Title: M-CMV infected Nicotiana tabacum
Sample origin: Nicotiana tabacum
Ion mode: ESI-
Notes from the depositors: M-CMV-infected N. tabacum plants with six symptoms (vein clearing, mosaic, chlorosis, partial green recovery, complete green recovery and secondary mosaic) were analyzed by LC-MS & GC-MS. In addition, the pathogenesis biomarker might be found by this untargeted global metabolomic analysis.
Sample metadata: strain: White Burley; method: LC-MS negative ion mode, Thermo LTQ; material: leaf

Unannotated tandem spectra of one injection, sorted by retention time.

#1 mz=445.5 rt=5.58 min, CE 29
    191.0|132
    295.3|54
    313.3|999
    314.3|210
    331.3|217
    332.3|50
    415.5|408
    416.5|118
    427.3|142
    428.4|50

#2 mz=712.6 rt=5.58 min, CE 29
    271.2|94
    532.6|999
    533.6|155
    550.5|483
    551.6|66

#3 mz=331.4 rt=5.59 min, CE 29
    313.3|999
    314.3|236
    331.3|287

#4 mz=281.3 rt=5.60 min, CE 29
    96.8|129
    127.0|49
    262.1|67
    263.2|999
    264.4|168
    281.2|785

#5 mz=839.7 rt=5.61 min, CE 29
    559.3|999
    560.4|227
    561.4|617
    562.4|133

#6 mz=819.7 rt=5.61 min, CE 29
    537.3|999
    538.3|207
    563.4|835
    564.5|207
    672.5|62

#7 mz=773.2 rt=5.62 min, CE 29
    277.2|999
    513.1|92
    641.7|226

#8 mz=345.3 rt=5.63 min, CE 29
    313.4|999
    314.3|190
    331.2|319
    332.2|84

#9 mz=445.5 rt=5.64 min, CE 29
    191.0|116
    295.3|58
    313.3|999
    314.3|214
    331.3|214
    332.4|50
    415.5|412
    416.4|112
    427.5|150
    428.5|56

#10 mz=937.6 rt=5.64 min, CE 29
    555.3|383
    628.2|42
    905.6|63
    907.6|999
    908.6|282

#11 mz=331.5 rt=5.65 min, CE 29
    313.3|999
    314.3|230
    331.3|278

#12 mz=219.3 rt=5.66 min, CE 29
    132.9|265
    133.8|131
    135.0|24
    146.8|75
    147.9|122
    161.1|25
    161.9|75
    176.0|40
    190.0|31
    219.2|999

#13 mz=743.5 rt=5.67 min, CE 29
    255.2|999
    256.2|119
    277.2|941
    278.3|112
    413.2|500
    465.4|75
    487.3|271
    505.2|243
    741.8|197
    743.8|110

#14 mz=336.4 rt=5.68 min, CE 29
    165.4|71
    249.2|66
    293.2|63
    309.1|67
    315.3|407
    317.2|999
    318.3|499
    319.4|190
    321.2|76
    333.3|90

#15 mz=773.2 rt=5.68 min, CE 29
    277.2|999
    513.1|92

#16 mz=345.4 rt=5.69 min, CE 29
    313.2|999
    314.2|227
    331.3|327
    332.2|87

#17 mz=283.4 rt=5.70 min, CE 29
    238.9|77
    264.2|83
    265.2|799
    266.1|135
    268.3|41
    283.3|999

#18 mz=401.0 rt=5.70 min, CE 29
    186.9|438
    283.2|860
    311.1|951
    311.9|553
    325.4|590
    326.4|455
    373.4|448
    383.4|999
    384.4|479
    401.1|352

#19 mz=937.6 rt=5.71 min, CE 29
    555.3|336
    628.4|50
    905.6|65
    907.5|999
    908.7|241

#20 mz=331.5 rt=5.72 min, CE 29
    313.3|999
    314.3|222
    331.4|297

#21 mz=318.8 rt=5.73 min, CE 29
    297.5|152
    298.5|999
    299.6|109
    318.6|659

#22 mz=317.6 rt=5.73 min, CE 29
    285.3|56
    297.3|202
    298.3|999
    317.7|51

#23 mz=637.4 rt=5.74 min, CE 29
    317.5|999
    318.5|885
    505.4|91

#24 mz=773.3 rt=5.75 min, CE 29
    277.2|999
    513.1|93

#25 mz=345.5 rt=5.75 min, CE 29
    313.3|999
    314.2|240
    331.3|335
    332.3|89

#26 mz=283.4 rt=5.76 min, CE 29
    265.2|999
    266.3|214
    283.3|890

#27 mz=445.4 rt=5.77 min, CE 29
    190.9|120
    295.3|48
    313.3|999
    314.3|202
    331.3|222
    332.4|46
    415.3|392
    416.4|128
    427.4|141
    428.3|53

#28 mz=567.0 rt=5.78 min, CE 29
    283.3|999
    308.4|46
    476.8|45
    549.7|50

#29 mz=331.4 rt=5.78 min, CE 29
    313.4|999
    314.3|200
    331.3|270

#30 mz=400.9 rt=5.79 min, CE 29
    151.0|146
    269.3|92
    283.2|999
    311.0|190
    327.2|216
    356.7|206
    357.5|95
    383.4|108
    384.3|120
    399.2|130
